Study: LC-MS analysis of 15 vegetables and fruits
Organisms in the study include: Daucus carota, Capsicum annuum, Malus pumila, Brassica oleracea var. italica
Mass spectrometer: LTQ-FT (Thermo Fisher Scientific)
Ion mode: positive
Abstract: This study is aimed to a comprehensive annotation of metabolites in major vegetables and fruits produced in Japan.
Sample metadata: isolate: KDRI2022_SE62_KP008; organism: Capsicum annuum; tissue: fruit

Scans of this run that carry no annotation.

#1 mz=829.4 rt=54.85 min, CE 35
811.4:22 724.4:27 723.4:69 475.2:15 474.2:61 356.1:35 338.3:12 293.1:34 251.1:12 250.1:100

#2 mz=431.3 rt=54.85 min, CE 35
413.2:100 395.2:66 369.3:27 285.2:83 283.2:40 267.1:48 265.2:31 257.2:38 189.1:31 163.1:21

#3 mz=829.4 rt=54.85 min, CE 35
812.4:34 724.4:87 718.2:39 475.2:61 474.1:40 357.2:27 356.2:48 293.1:63 251.2:40 250.1:100

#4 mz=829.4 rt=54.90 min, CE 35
811.4:30 723.5:95 474.1:67 356.2:44 355.0:6 338.3:11 310.2:9 293.0:37 265.0:8 250.1:100

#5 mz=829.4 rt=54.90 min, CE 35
812.5:14 811.4:18 724.4:28 723.4:65 475.3:17 474.2:65 356.2:39 338.2:14 293.1:27 250.1:100

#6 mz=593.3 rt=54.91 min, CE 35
576.0:30 558.4:38 533.6:38 414.1:100 359.2:49 338.4:55 306.0:64 217.9:38 217.1:43 179.1:28

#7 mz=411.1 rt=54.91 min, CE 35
393.3:100 392.4:17 383.4:11 375.2:25 313.4:8 287.2:10 253.4:11 251.2:8 230.9:13 145.1:10

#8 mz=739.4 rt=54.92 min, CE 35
722.3:15 721.2:30 695.8:17 664.3:16 634.4:17 593.6:14 576.5:17 575.6:33 468.2:100 430.4:12

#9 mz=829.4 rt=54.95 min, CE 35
811.4:25 723.4:100 474.2:68 356.2:39 355.1:7 338.3:11 310.2:7 309.2:5 293.1:33 250.1:92

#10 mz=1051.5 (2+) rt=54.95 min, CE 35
1465.6:31 1257.8:100 1019.8:38 905.4:43 848.8:32 837.0:45 763.6:51 600.8:31 594.9:50 393.3:33

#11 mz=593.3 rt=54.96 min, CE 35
593.5:21 550.5:51 455.4:100 366.3:52 355.5:52 334.4:67 327.4:54 316.2:79 306.2:78 196.9:30

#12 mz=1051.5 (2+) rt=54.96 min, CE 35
1325.6:30 836.6:50 819.4:30 769.8:31 631.5:28 600.3:28 454.4:26 437.3:15 436.7:100 364.2:19

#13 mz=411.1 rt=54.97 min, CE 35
393.0:100 383.4:10 347.2:9 311.4:8 297.4:10 281.1:10 279.3:9 227.0:10 225.2:8 197.1:7

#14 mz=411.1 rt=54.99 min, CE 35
393.3:100 392.5:67 383.3:11 370.4:12 351.0:16 271.1:12 199.0:17 197.4:20 171.2:12 162.9:15

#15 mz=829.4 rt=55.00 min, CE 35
811.4:16 724.4:33 723.4:68 475.2:14 474.1:75 356.1:36 338.3:13 293.0:33 251.1:11 250.1:100

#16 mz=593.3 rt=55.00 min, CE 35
576.3:75 567.5:100 455.3:62 321.3:78 301.1:48 300.1:54 285.2:48 258.2:40 246.3:94 241.1:38

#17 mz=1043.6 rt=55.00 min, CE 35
1025.8:36 1025.0:74 897.6:28 881.5:40 863.6:100 735.4:46 717.4:58 647.2:23 589.1:27 493.3:22

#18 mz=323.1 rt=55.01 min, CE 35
305.0:100 176.9:56

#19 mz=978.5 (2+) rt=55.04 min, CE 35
980.3:84 935.3:63 920.7:50 524.3:100 492.5:83

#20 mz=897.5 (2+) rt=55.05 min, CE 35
1364.8:9 879.9:11 879.3:17 735.5:27 717.5:100 699.4:7 670.0:8 559.2:8 529.8:7 411.2:8

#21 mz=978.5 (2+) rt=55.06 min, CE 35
1221.2:100 874.8:14 752.5:19

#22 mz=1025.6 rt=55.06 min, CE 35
1007.5:77 989.6:79 981.9:62 880.0:42 863.5:67 717.3:100 613.4:46 571.2:47 361.3:42 285.3:42

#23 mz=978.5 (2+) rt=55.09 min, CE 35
832.1:100 796.2:25 550.5:25 421.4:15

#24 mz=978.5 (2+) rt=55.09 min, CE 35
1240.6:21 1218.5:16 1047.2:35 1046.4:100 1015.6:21 717.3:15 637.3:24 610.3:14 484.5:12 469.7:12

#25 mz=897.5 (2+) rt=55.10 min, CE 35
1076.3:13 879.4:55 861.6:15 717.5:100 699.5:36 698.4:13 681.6:19 593.5:23 363.1:12 321.3:12

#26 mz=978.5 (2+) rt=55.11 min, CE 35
1510.6:100 1366.3:57 1365.5:69 986.1:57 962.3:76 943.0:62 700.3:45 468.4:43 357.0:45 321.1:37

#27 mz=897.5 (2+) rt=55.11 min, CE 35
1202.6:100 897.7:45 880.6:75 879.3:46 843.6:46 717.4:92 629.5:27 468.2:46 395.1:34 306.1:52

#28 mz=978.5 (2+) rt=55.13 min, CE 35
870.5:100 832.3:70 816.3:44 450.2:83

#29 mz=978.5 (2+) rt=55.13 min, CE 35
830.7:83 815.2:100

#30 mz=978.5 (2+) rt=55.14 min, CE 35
1631.7:29 1461.7:72 1365.5:16 1051.1:51 936.4:61 782.8:100 632.3:29 468.3:20 411.3:16

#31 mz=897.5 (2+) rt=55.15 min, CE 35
1268.1:16 879.4:100 861.8:32 735.5:54 717.4:44 699.5:33 551.7:15 475.5:18 351.3:28 263.0:22

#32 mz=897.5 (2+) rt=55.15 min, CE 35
1348.6:100 1202.9:42 1078.6:26 880.6:26 879.5:60 861.3:21 736.0:21 717.4:51 699.4:46 306.3:22

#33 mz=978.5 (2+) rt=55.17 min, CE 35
981.1:93 935.6:75 834.3:100 713.3:47 613.3:63 551.5:75

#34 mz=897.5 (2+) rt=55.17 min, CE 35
1348.6:100 1202.6:65 1078.5:14 1027.7:25 879.4:62 861.6:19 735.3:15 717.5:63 468.4:19 306.2:24

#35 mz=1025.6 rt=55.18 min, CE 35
1007.6:100 1003.5:66 879.4:96 863.5:67 809.3:75 721.2:76 699.4:64 559.4:78 551.2:99 505.0:57

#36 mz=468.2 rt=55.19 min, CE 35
450.2:68 432.3:47 306.1:100 288.2:12 270.1:5 144.0:6

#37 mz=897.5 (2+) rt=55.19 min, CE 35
1349.7:100 1349.0:36 1203.7:35 1202.9:41 1079.7:13 880.4:17 736.5:16 718.7:14 392.9:16 306.2:35

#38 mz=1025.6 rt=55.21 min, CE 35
1007.5:51 879.6:97 863.4:54 861.2:37 721.3:34 699.6:100 681.3:40 559.2:47 553.5:47 413.3:49

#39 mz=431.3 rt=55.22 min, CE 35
413.3:98 395.3:48 369.2:24 339.3:32 285.2:100 267.2:46 257.3:51 229.3:24 227.1:33 189.0:43

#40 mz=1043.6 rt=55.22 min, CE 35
1025.3:100 1007.1:60 843.4:52 717.2:55 701.5:81 699.3:68 593.4:53 415.4:57 367.3:56 357.2:67

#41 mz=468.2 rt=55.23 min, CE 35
450.2:80 432.2:50 414.3:5 306.2:100 288.1:10 270.2:5 144.0:6

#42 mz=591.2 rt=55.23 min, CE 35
591.6:41 572.5:49 547.5:62 391.4:86 363.2:60 291.1:49 283.0:50 255.3:56 200.9:100 185.2:40

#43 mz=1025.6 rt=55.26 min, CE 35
1007.5:74 879.4:87 863.6:92 861.3:50 845.5:34 721.2:61 699.6:67 575.3:55 559.3:53 413.4:100

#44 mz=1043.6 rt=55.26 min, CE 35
1025.5:100 1007.3:40 1003.6:33 939.4:54 881.4:55 879.3:39 863.2:80 411.3:31 357.4:52 341.4:46

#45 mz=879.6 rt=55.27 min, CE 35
861.5:100 819.5:17 731.6:25 717.3:30 699.5:42 681.5:25 575.3:37 469.6:16 413.3:37 387.6:18

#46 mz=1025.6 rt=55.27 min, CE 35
1008.6:39 990.5:36 880.5:100 879.2:32 864.7:57 862.5:34 718.5:67 699.6:43 575.4:28 414.3:40

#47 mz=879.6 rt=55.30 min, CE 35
861.5:85 717.4:54 699.4:100 681.5:26 591.2:11 575.4:48 571.4:10 413.2:42 285.2:10 269.4:11

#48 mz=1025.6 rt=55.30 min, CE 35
1008.4:94 1007.5:87 880.5:92 879.6:100 863.6:68 862.4:66 845.5:69 721.3:91 717.3:52 413.3:59

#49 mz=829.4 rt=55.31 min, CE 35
811.4:20 723.4:96 474.2:58 356.2:41 355.1:8 338.2:8 310.2:5 293.1:35 265.1:8 250.2:100

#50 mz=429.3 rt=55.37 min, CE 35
411.2:34 393.2:14 283.2:100 281.2:11 265.1:26 255.1:35 227.0:21 187.0:11 173.0:11 160.9:11

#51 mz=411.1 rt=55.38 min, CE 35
393.7:17 393.0:100 375.2:33 365.4:13 317.4:13 297.4:28 281.2:24 257.2:15 229.1:12 186.9:14

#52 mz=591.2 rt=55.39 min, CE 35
573.4:100 547.2:25 475.7:31 429.4:41 321.4:20 309.4:35 255.2:35 212.9:20 185.1:19 183.0:29

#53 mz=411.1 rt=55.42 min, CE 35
393.3:100 392.5:25 383.3:15 367.3:11 351.3:12 347.2:13 297.3:11 249.1:9 225.8:10 215.1:10

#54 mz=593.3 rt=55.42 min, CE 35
575.3:52 557.5:48 496.3:68 375.4:40 297.0:48 239.1:47 225.2:100 207.3:44 190.4:72 188.4:45

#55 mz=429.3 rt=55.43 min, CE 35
411.2:35 393.2:19 283.1:100 281.1:12 265.2:21 255.2:42 227.1:16 173.0:15 161.1:10 159.0:12

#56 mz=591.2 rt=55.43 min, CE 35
576.5:41 573.4:63 563.2:48 445.2:69 411.4:35 302.3:26 299.3:32 285.5:38 283.4:100 253.3:32

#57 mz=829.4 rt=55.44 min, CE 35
811.4:27 723.4:93 483.3:6 474.2:70 356.1:28 355.2:10 338.2:16 310.3:9 293.2:32 250.2:100

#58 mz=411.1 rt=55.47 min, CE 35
393.3:100 375.3:9 365.4:10 347.4:7 297.3:7 294.5:7 254.5:6 252.2:6 227.3:7 163.0:7

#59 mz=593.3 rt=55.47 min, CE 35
575.3:100 549.6:29 548.6:38 543.5:68 521.1:23 493.7:31 401.5:62 389.2:35 247.1:37 203.1:44

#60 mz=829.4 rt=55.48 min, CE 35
811.4:27 723.3:100 619.3:6 474.2:66 356.1:38 355.1:7 338.1:12 310.2:8 293.1:26 250.1:95

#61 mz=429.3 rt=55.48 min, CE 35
411.3:49 393.3:29 283.3:100 281.2:26 265.2:16 255.1:49 227.1:34 225.3:15 201.2:15 173.1:17

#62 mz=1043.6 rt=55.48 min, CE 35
1026.4:98 1000.3:38 898.5:100 880.7:57 678.2:38 606.1:52 571.9:34 453.0:46 452.3:48 296.0:36

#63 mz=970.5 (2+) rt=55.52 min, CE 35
970.4:100 912.7:31 897.9:36 841.5:35 808.2:31 688.6:24 552.9:47 549.7:17 471.4:16 310.3:23

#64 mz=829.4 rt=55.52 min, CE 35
812.4:11 811.4:27 724.4:35 723.4:73 475.3:17 474.1:80 356.2:43 338.1:14 293.1:30 250.1:100

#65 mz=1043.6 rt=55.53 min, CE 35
880.6:100 861.8:47 856.0:48 716.9:17 613.9:19 613.0:22 551.5:24 481.2:28 450.6:15

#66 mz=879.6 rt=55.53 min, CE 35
861.4:77 843.5:17 717.4:41 699.4:100 681.5:33 591.4:54 553.4:14 429.2:26 413.3:13 255.1:19

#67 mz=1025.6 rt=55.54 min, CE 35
1008.5:33 954.7:100 880.3:47 862.5:95 763.8:43 756.7:44 656.6:36 445.8:70 302.3:41 294.2:46

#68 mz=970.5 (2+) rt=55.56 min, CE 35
1332.8:63 970.6:23 824.3:20 503.6:100 443.2:53 428.0:12 336.1:38

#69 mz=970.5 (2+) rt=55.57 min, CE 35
951.9:85 910.6:100

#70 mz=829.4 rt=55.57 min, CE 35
812.4:12 811.3:20 724.5:33 723.4:77 475.2:13 474.2:62 356.1:31 293.1:37 251.2:12 250.1:100

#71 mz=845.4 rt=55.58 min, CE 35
827.4:34 817.3:10 732.2:100 714.4:13 635.2:19 517.2:78 499.2:11 404.2:20 386.2:18 372.2:13

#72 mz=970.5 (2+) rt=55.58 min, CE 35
953.5:39 861.4:46 825.4:45 661.3:45 645.2:94 503.3:100 359.5:97 349.3:40 347.2:57 310.0:73

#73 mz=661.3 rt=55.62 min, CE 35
661.6:28 646.2:27 643.6:100 629.1:48 617.4:70 539.5:34 519.8:44 499.1:29 449.5:37 353.4:28

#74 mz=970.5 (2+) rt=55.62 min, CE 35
954.6:80 952.4:68 631.4:68 579.3:34 573.6:23 443.2:100 356.4:64

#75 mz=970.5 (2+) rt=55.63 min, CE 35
773.7:20 762.4:13 655.6:20 346.3:100 338.1:14

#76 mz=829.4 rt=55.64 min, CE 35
812.4:12 811.3:22 724.3:39 723.4:82 475.2:15 474.1:57 356.1:32 293.0:31 251.2:11 250.1:100

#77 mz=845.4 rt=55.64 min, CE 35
827.4:33 732.3:100 714.3:13 635.2:17 517.3:78 454.1:11 404.1:22 386.1:12 372.1:13 293.2:13

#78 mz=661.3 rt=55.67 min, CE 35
644.3:57 643.6:53 616.8:100 559.6:20 267.4:32 185.0:40

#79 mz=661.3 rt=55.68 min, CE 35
653.4:86 645.3:74 617.5:84 604.4:43 500.1:43 482.3:53 457.4:40 414.4:100 353.2:95 287.3:100

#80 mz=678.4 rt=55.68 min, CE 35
660.3:25 634.6:19 632.6:28 507.3:100 487.6:16 484.5:29 474.5:34 338.1:55 320.5:64 269.4:21

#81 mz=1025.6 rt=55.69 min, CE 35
1007.4:100 879.5:56 827.2:30 789.3:41 717.5:35 699.2:30 681.6:39 663.4:30 582.5:46 492.1:38

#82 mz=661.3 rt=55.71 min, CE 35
643.5:52 589.4:62 563.3:13 546.3:100 545.4:22 540.5:16 531.5:45 491.5:13 461.6:29 369.5:37

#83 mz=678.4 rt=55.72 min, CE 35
618.3:50 532.6:35 461.6:34 368.4:30 366.1:22 333.6:25 326.3:100 243.3:28 235.1:28 204.0:30

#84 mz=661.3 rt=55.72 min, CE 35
661.6:68 644.4:63 634.3:100 630.3:62 496.6:36 444.1:42 394.5:46 311.1:75 287.3:42 270.4:33

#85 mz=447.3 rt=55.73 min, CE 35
429.3:100 411.2:38 393.3:20 367.2:11 301.2:27 299.2:10 283.2:22 273.2:10 255.3:15 227.2:16

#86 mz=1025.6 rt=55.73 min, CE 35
1007.4:100 989.2:23 879.4:89 863.6:40 861.2:14 845.5:49 717.3:45 699.5:41 663.7:14 591.1:13

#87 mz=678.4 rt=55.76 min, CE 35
660.2:100 606.4:47 514.1:84 513.4:34 496.4:33 337.8:30 295.1:43 266.3:34 251.0:60 241.1:65

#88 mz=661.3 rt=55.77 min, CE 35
653.0:59 645.6:43 502.9:100 498.5:53 479.6:50 472.4:53 467.4:36 344.7:60 310.3:49 295.3:39

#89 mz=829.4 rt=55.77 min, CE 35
813.4:16 812.4:32 725.4:34 724.4:100 723.5:25 475.2:21 474.2:18 356.1:17 251.1:23 250.1:52

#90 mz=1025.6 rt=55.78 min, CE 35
1008.0:19 1007.3:100 879.3:100 861.4:43 845.4:35 827.6:24 717.5:52 699.6:39 681.5:20 591.3:24

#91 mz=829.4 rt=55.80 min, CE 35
811.3:26 723.3:100 501.2:5 483.2:6 474.2:34 356.1:17 338.2:10 310.3:6 293.1:12 250.1:58

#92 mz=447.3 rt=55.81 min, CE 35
429.2:100 411.2:38 393.3:19 367.2:10 301.2:32 299.2:13 283.2:17 281.2:11 255.1:14 227.2:11

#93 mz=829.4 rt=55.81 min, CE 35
812.4:30 725.4:23 724.4:100 723.5:21 475.2:18 474.3:18 356.1:11 293.1:13 251.1:20 250.1:46

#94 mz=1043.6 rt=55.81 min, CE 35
1025.9:75 1025.1:49 897.5:35 895.3:35 881.7:58 863.7:100 788.8:34 735.4:70 717.3:50 699.6:36

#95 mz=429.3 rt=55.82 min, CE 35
411.3:59 383.3:16 365.4:20 299.3:18 283.2:100 281.2:22 265.2:36 255.1:32 227.3:15 147.0:23

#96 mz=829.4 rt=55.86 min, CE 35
811.4:27 723.3:100 483.3:8 474.2:27 356.1:12 338.2:10 310.2:6 293.1:19 265.1:5 250.2:53

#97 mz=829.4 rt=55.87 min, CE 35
813.4:15 812.3:31 725.4:40 724.3:100 723.5:18 475.2:23 474.2:21 293.1:17 251.2:26 250.1:52

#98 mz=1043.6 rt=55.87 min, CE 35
1025.6:100 1007.5:30 999.4:39 989.6:51 897.7:26 881.4:62 845.3:45 735.3:41 719.1:30 717.3:30

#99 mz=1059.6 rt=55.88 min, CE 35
1041.6:100 1018.2:36 1015.4:30 913.9:49 879.6:32 733.8:22 645.3:25 623.1:23 569.4:18 389.3:18

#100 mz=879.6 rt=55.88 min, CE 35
861.6:100 860.9:34 843.6:18 717.5:41 699.5:74 681.6:23 591.1:39 589.4:20 571.4:30 429.4:31
